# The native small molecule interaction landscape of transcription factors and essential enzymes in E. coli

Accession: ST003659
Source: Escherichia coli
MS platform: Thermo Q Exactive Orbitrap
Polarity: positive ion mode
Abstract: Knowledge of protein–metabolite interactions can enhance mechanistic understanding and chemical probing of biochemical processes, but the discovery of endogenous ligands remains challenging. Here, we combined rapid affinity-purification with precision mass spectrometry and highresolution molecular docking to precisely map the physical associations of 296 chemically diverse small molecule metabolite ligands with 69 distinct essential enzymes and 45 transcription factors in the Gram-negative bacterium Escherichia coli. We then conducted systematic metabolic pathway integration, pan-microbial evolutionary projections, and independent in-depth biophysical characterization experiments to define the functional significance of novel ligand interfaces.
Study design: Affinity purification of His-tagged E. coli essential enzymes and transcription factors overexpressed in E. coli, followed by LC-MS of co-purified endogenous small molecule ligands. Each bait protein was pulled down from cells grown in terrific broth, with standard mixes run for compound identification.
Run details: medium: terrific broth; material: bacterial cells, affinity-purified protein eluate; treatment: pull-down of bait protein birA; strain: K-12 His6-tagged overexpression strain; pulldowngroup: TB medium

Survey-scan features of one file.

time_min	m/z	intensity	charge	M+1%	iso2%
7.97	315.230	1.1e5	-	-	-
7.99	279.263	4.5e5	-	-	-
7.99	152.070	1.1e5	-	-	-
8.01	118.088	8.5e5	-	-	-
8.01	118.155	6.7e5	-	-	-
8.01	132.138	1.2e5	-	-	-
8.01	269.185	1.1e5	-	-	-
8.03	203.243	1.0e5	-	-	-
8.09	118.163	1.0e5	-	-	-
8.09	523.374	8.0e4	-	-	-
8.11	642.398	4.5e5	-	-	-
8.11	516.472	4.3e5	-	-	-
8.11	118.151	1.8e5	-	-	-
8.11	531.445	1.0e5	-	-	-
8.17	503.387	2.5e5	-	-	-
8.21	497.434	1.5e5	-	-	-
8.23	405.277	2.4e5	-	-	-
8.23	164.143	1.6e5	-	-	-
8.25	118.260	1.2e5	-	-	-
8.29	500.370	2.0e7	1	29	4
8.29	516.365	5.2e6	1	29	5
8.29	118.157	9.2e5	-	-	-
8.31	836.606	2.1e5	-	-	-
8.33	242.283	5.1e7	1	17	2
8.33	748.555	5.2e5	-	-	-
8.33	704.529	4.4e5	-	-	-
8.33	660.503	3.8e5	-	-	-
8.33	616.476	2.5e5	-	-	-
8.33	1377.089	1.0e5	-	-	-
8.37	319.191	1.9e5	-	-	-
8.37	497.433	1.5e5	-	-	-
8.37	677.536	1.4e5	-	-	-
8.39	1044.708	3.3e6	1	58	-
8.39	1088.734	2.8e6	1	67	-
8.39	1132.761	2.4e6	1	68	-
8.39	1104.728	2.0e6	1	61	20
8.39	1176.786	1.7e6	-	-	-
8.39	868.604	1.7e6	1	47	-
8.39	1148.754	1.6e6	1	67	-
8.39	1220.812	1.3e6	-	-	-
8.39	1192.781	1.3e6	1	67	-
8.39	1264.839	8.7e5	-	-	-
8.39	1236.806	8.6e5	1	81	-
8.39	1309.890	7.7e5	1	66	-
8.39	1280.833	7.7e5	1	60	-
8.39	884.598	7.6e5	1	51	-
8.39	824.578	6.5e5	-	-	-
8.39	1353.917	6.5e5	1	71	-
8.39	235.331	5.3e5	-	-	-
8.39	1308.865	4.9e5	-	-	-
8.39	1324.859	3.3e5	-	-	-
8.39	840.573	2.1e5	-	-	-
8.39	518.405	2.0e5	-	-	-
8.41	1000.682	3.7e6	1	54	20
8.41	956.656	3.2e6	1	61	22
8.41	912.629	2.3e6	1	65	-
8.41	1060.702	1.9e6	1	76	-
8.41	1016.677	1.9e6	1	61	23
8.41	972.650	1.7e6	1	61	21
8.41	928.625	1.2e6	1	58	-
8.41	1177.804	1.1e6	1	66	24
8.41	1265.868	1.1e6	1	73	-
8.41	1221.840	7.4e5	1	109	46
8.41	1134.795	6.2e5	-	-	-
8.41	1090.768	4.0e5	-	-	-
8.41	487.405	2.7e5	-	-	-
8.41	532.421	2.4e5	-	-	-
8.41	1441.966	2.0e5	1	102	-
8.41	292.180	1.6e5	-	-	-
8.45	894.649	6.6e5	1	53	-
8.45	910.644	4.6e5	-	-	-
8.45	1102.749	3.0e5	-	-	-
8.45	186.221	1.6e5	-	-	-
8.47	850.623	1.7e6	1	51	-
8.47	866.618	1.0e6	1	39	-
8.47	1030.691	4.2e5	-	-	-
8.47	970.672	4.0e5	1	55	-
8.47	1058.722	3.9e5	-	-	-
8.47	926.647	3.7e5	-	-	-
8.47	1014.697	3.7e5	-	-	-
8.47	1074.719	2.6e5	-	-	-
8.47	1162.771	2.5e5	-	-	-
8.49	806.597	2.8e6	1	44	-
8.49	822.591	1.8e6	1	49	-
8.49	986.666	2.2e5	-	-	-
8.49	1148.813	1.8e5	-	-	-
8.51	762.570	5.6e6	1	41	18
8.51	778.565	4.2e6	1	47	16
8.51	118.156	1.1e6	-	-	-
8.51	704.529	6.6e5	1	46	-
8.51	748.554	2.5e5	-	-	-
8.53	718.544	7.2e6	1	41	12
8.53	674.518	7.0e6	1	41	9
8.53	734.539	4.7e6	1	45	-
8.53	690.513	4.6e6	1	41	-
8.53	660.503	7.6e5	1	46	-
8.53	516.315	6.0e5	-	-	-
8.53	285.172	4.7e5	-	-	-
8.55	646.487	3.3e6	1	41	-
8.55	611.354	2.2e6	-	-	-
8.55	567.328	1.7e6	-	-	-
8.55	655.381	9.7e5	-	-	-
8.55	639.406	6.4e5	-	-	-
8.55	333.204	4.7e5	-	-	-
8.55	699.405	4.7e5	-	-	-
8.55	172.132	2.0e5	-	-	-
8.57	630.492	4.4e6	1	41	-
8.57	602.461	1.6e6	1	46	-
8.57	301.214	9.5e5	-	-	-
8.57	616.477	6.7e5	-	-	-
8.57	558.435	6.3e5	-	-	-
8.57	551.354	5.3e5	-	-	-
8.59	586.466	1.7e6	1	33	-
8.59	235.332	1.2e6	-	-	-
8.60	238.245	7.3e5	-	-	-
8.60	450.319	3.4e5	-	-	-
8.60	164.143	2.2e5	-	-	-
8.60	121.130	1.8e5	-	-	-
8.62	235.143	1.2e6	-	-	-
8.62	155.154	2.0e5	-	-	-
8.64	223.254	6.1e5	-	-	-
8.64	321.183	2.6e5	-	-	-
8.64	487.392	2.6e5	-	-	-
8.66	298.346	4.4e5	-	-	-
8.66	118.150	3.2e5	-	-	-
8.68	118.156	1.9e6	-	-	-
8.68	156.078	1.1e6	-	-	-
8.68	285.289	9.6e5	-	-	-
8.68	732.560	4.5e5	-	-	-
8.68	688.534	2.8e5	-	-	-
8.68	704.530	2.5e5	-	-	-
8.68	502.413	2.1e5	-	-	-
8.70	317.210	8.3e5	-	-	-
8.70	194.117	2.6e5	-	-	-
8.70	121.130	2.3e5	-	-	-
8.70	240.222	2.2e5	-	-	-
8.70	199.216	2.0e5	-	-	-
8.70	1377.092	2.0e5	-	-	-
8.72	269.185	4.1e5	-	-	-
8.72	118.020	2.7e5	-	-	-
8.76	118.088	1.8e6	-	-	-
8.78	544.457	2.0e5	-	-	-
8.78	518.311	1.9e5	-	-	-
8.82	118.096	4.3e5	-	-	-
8.82	118.225	3.1e5	-	-	-
8.84	955.729	7.8e5	-	-	-
8.84	118.259	3.5e5	-	-	-
8.84	307.258	2.7e5	-	-	-
8.88	738.424	1.3e7	1	44	12
8.88	754.419	1.0e7	1	46	-
8.88	502.413	2.2e5	-	-	-
8.90	118.082	2.4e5	-	-	-
8.91	118.090	1.1e6	-	-	-
8.91	117.986	3.7e5	-	-	-
8.91	118.153	3.7e5	-	-	-
8.91	1377.091	2.2e5	-	-	-
8.99	518.311	1.7e5	-	-	-
9.01	118.088	1.8e6	-	-	-
9.01	235.141	1.3e6	-	-	-
9.01	333.204	1.9e5	-	-	-
9.05	166.086	3.6e5	-	-	-
9.05	504.391	2.7e5	-	-	-
9.05	560.452	1.9e5	-	-	-
9.09	156.078	1.9e6	-	-	-
9.09	140.104	1.5e6	-	-	-
9.09	118.158	1.1e6	-	-	-
9.09	532.421	3.2e5	-	-	-
9.11	121.130	2.1e5	-	-	-
9.17	307.258	2.8e5	-	-	-
9.24	502.413	2.5e5	-	-	-
9.26	118.157	2.1e6	-	-	-
9.26	235.335	1.4e6	-	-	-
9.26	155.154	3.2e5	-	-	-
9.28	150.127	8.6e5	-	-	-
9.28	504.391	2.0e5	-	-	-
9.30	128.143	3.7e5	-	-	-
9.30	118.225	2.3e5	-	-	-
9.42	118.089	1.8e6	-	-	-
9.42	156.078	1.6e6	-	-	-
9.42	140.104	1.4e6	-	-	-
9.42	235.140	1.3e6	-	-	-
9.47	118.225	2.7e5	-	-	-
9.49	118.155	1.0e6	-	-	-
9.49	155.154	2.7e5	-	-	-
9.51	501.406	6.3e5	-	-	-
9.51	118.020	2.0e5	-	-	-
9.55	118.158	1.4e6	-	-	-
9.55	235.336	8.1e5	-	-	-
9.55	487.392	3.0e5	-	-	-
9.63	118.155	9.8e5	-	-	-
9.63	560.451	1.7e5	-	-	-
9.65	249.253	2.4e5	-	-	-
9.71	118.158	1.1e6	-	-	-
9.73	314.324	2.8e5	-	-	-
9.73	118.020	2.2e5	-	-	-
9.76	140.104	2.6e6	-	-	-
9.76	156.078	1.6e6	-	-	-
9.76	164.143	2.2e5	-	-	-
9.78	313.320	1.4e6	-	-	-
9.78	764.572	2.1e5	-	-	-
9.82	235.144	8.7e5	-	-	-
9.82	425.376	1.6e5	-	-	-
9.84	121.130	3.0e5	-	-	-
9.86	240.221	3.0e5	-	-	-
9.88	269.186	2.4e5	-	-	-
